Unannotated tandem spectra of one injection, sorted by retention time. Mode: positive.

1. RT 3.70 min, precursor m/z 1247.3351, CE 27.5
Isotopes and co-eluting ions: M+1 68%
{91.9510, 35} {218.8442, 6} {603.1685, 15} {616.0775, 7} {616.1784, 100} {631.1653, 62}

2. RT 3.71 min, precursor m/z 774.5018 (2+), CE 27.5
{131.0702, 3} {133.0863, 43} {137.0598, 4} {155.0702, 4} {177.1121, 9} {243.1231, 4} {287.1494, 3} {309.2796, 100} {310.2831, 27} {331.1768, 4} {700.7680, 4} {723.7247, 3} {828.0396, 3} {1307.3140, 4} {1420.6010, 4}

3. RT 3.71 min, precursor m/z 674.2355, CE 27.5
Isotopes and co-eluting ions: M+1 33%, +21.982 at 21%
{89.0600, 4} {91.9520, 4} {133.0861, 4} {555.1691, 11} {614.1833, 100}

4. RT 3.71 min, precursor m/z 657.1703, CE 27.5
{557.1652, 12} {616.1790, 100}

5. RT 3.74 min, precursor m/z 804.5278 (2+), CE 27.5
{133.0864, 27} {177.1125, 9} {309.2795, 100} {310.2832, 4}

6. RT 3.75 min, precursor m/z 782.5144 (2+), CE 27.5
{133.0863, 28} {177.1127, 7} {184.0732, 3} {309.2795, 100} {310.2834, 4} {331.1765, 4}

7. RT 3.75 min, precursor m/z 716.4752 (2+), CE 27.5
{111.0444, 4} {113.0601, 3} {131.0707, 5} {133.0865, 43} {146.1547, 3} {155.0706, 5} {177.1127, 16} {184.0736, 5} {195.1246, 4} {215.7270, 3} {239.1501, 4} {247.2426, 3} {283.1758, 3} {287.1509, 5} {309.2796, 100} {310.2820, 6} {331.1767, 5} {375.2034, 4} {1314.2037, 3}

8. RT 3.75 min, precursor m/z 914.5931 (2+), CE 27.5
{131.9351, 3} {133.0864, 41} {153.7656, 4} {155.0694, 5} {162.2650, 4} {166.6756, 5} {166.8094, 4} {175.1577, 5} {177.1124, 17} {236.3319, 5} {309.2794, 100} {310.2831, 16} {311.2948, 24} {327.2048, 7} {459.2809, 6} {567.4003, 8} {698.0536, 6} {725.1453, 7} {847.2817, 7} {858.6032, 7} {1019.7668, 7} {1556.4883, 8}

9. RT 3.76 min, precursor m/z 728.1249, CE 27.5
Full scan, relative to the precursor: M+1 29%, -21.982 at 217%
{77.9692, 37} {81.8839, 14} {89.0603, 30} {91.9501, 100} {116.9933, 17} {119.0086, 20} {133.0867, 18} {229.0592, 19} {246.1051, 17} {521.1428, 68} {549.1786, 18} {573.4171, 21} {576.1240, 27} {601.1281, 21} {678.1515, 62} {684.5079, 18}

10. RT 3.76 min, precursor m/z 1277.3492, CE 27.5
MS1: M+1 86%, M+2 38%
{91.9492, 100} {104.1080, 19} {111.8949, 19} {160.1862, 20} {199.1132, 19} {222.7798, 21} {307.2662, 20} {510.5305, 22} {571.1749, 46} {595.3289, 20} {615.1676, 82} {1161.4016, 25} {1228.2544, 24}

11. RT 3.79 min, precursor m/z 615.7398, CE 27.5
{61.9068, 5} {91.9486, 5} {91.9535, 11} {162.9321, 6} {309.8067, 5} {537.5024, 6} {556.1760, 6} {557.1646, 100}

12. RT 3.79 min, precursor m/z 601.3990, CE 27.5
{91.9518, 49} {109.8419, 14} {184.0741, 100} {341.3054, 24} {489.1816, 18} {523.1587, 15} {580.5645, 15}

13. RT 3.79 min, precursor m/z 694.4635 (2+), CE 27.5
{133.0865, 50} {160.6605, 7} {173.8260, 8} {177.1124, 11} {184.0740, 35} {188.9130, 7} {195.7705, 8} {309.2795, 100} {310.2820, 9} {342.3629, 9} {476.1246, 9} {634.1857, 8}

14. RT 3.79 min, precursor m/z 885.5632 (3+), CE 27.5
{197.3813, 13} {219.4357, 15} {241.2201, 14} {274.0901, 15} {309.2788, 35} {310.2830, 18} {311.2954, 100} {493.3946, 20} {675.8422, 20} {1808.0164, 27} {1821.2322, 28} {2010.5327, 23} {2140.3247, 29} {2657.1897, 25}

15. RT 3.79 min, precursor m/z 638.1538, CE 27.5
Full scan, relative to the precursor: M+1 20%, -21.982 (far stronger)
{91.9512, 100} {184.0740, 42} {262.3039, 28} {286.9742, 25} {313.1551, 24} {608.7242, 26}

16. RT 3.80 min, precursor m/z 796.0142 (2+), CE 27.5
{118.5994, 6} {133.0858, 42} {145.5471, 7} {157.1658, 9} {176.5103, 7} {204.3204, 8} {211.6161, 9} {232.4531, 8} {243.1244, 8} {299.4048, 8} {309.2795, 100} {311.2917, 9} {348.2148, 11} {351.5784, 9} {462.3493, 11} {601.6256, 12} {678.1552, 26} {902.2644, 13} {915.0005, 13} {1177.6505, 13} {1265.7738, 14}

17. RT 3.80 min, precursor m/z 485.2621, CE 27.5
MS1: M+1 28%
{79.8804, 26} {91.9491, 100} {93.9383, 32} {148.1767, 36} {176.2123, 27} {207.2153, 29} {254.1103, 35} {255.7659, 29} {427.3570, 29} {485.2665, 58}

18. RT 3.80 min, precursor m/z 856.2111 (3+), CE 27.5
{208.1379, 17} {309.2775, 33} {310.2825, 20} {311.2951, 100} {434.4135, 25} {448.6734, 22} {606.8741, 23} {610.5791, 22} {682.7264, 22} {918.9393, 30} {1040.1479, 28}

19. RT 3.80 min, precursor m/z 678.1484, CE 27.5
{91.9514, 4} {184.0740, 6} {559.1696, 7} {617.1807, 17} {618.1847, 100} {659.2081, 3}

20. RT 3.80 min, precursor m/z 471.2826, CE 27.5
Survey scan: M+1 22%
{71.4942, 40} {76.8483, 38} {76.9397, 44} {87.2252, 47} {91.9532, 100} {114.3961, 51} {148.5802, 42} {471.2851, 80}

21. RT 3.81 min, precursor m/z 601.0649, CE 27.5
{53.9732, 12} {62.0448, 12} {76.9512, 12} {89.0605, 22} {91.9526, 80} {113.9600, 14} {117.8428, 14} {143.8160, 18} {169.0270, 16} {184.0740, 100} {336.0893, 16} {341.3091, 19} {544.1367, 17}

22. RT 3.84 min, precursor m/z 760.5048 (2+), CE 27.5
{117.0912, 9} {122.9913, 5} {128.2448, 5} {131.0700, 6} {133.0564, 5} {133.0862, 83} {177.1127, 20} {184.0739, 39} {221.1401, 6} {285.2791, 7} {288.0106, 5} {309.2798, 100} {310.2842, 6} {744.7236, 6} {803.5278, 7} {1340.0730, 6}

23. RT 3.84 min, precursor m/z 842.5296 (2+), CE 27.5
{133.0860, 99} {135.2465, 29} {143.3243, 22} {160.4268, 24} {177.1132, 43} {191.4106, 29} {311.2946, 100} {388.0065, 38} {495.9567, 40} {821.7281, 43} {1367.8856, 55} {1468.5665, 57}

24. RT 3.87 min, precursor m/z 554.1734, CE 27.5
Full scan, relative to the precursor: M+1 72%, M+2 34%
{52.9352, 28} {54.0440, 24} {76.9204, 31} {91.9497, 69} {104.1073, 100} {117.0827, 33} {166.8034, 32} {178.7968, 32} {183.9390, 31} {184.0746, 64} {188.1984, 31} {294.7828, 39} {374.3885, 39} {421.0366, 40} {475.1468, 38} {496.3809, 36}

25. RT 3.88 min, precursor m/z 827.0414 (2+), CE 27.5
{129.7309, 7} {133.0867, 57} {145.3366, 7} {145.7483, 7} {147.8629, 7} {177.1132, 21} {190.1407, 8} {219.8488, 9} {237.2360, 8} {240.6444, 9} {287.1480, 12} {309.2807, 100} {310.2834, 17} {311.2957, 37} {336.9084, 10} {349.6401, 12} {888.9848, 13} {904.0610, 14} {1613.9188, 15}

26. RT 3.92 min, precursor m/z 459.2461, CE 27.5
{54.9487, 32} {91.9505, 100} {172.7989, 36} {215.0405, 38} {312.9379, 38} {459.2486, 65}

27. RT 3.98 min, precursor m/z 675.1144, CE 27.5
{89.0600, 100} {91.9498, 84} {129.9034, 25} {133.0862, 52} {184.0743, 39} {292.1668, 28} {309.2448, 27} {311.2959, 47} {384.0239, 29} {615.1823, 70}

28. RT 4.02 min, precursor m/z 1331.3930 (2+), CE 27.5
{487.2811, 80} {488.2842, 12} {538.3884, 4} {546.3550, 100} {547.3581, 18} {1069.7219, 9} {1070.7230, 4}

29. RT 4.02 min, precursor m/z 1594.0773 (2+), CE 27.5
{487.2813, 65} {488.2846, 18} {538.3899, 4} {546.3552, 100} {547.3584, 34} {1069.7216, 10} {1070.7241, 10}

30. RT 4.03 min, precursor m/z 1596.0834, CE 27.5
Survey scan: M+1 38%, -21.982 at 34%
{146.9820, 9} {184.0736, 3} {216.5032, 4} {451.7644, 4} {487.2811, 100} {488.2849, 82} {489.2870, 47} {490.2918, 8} {539.3985, 5} {546.3553, 81} {546.4379, 7} {547.3582, 75} {548.3618, 41} {549.3649, 9} {607.4574, 3}

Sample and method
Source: Mus musculus
Acquired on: Thermo Q Exactive Orbitrap
Treatment: vehicle
Medium: high-fat diet
Material: blood plasma
Sample: sample source: Plasma; chromatography: Reversed phase; Thermo Acclaim C30 (150 x 2.1mm,3um); diet: HFD
Study: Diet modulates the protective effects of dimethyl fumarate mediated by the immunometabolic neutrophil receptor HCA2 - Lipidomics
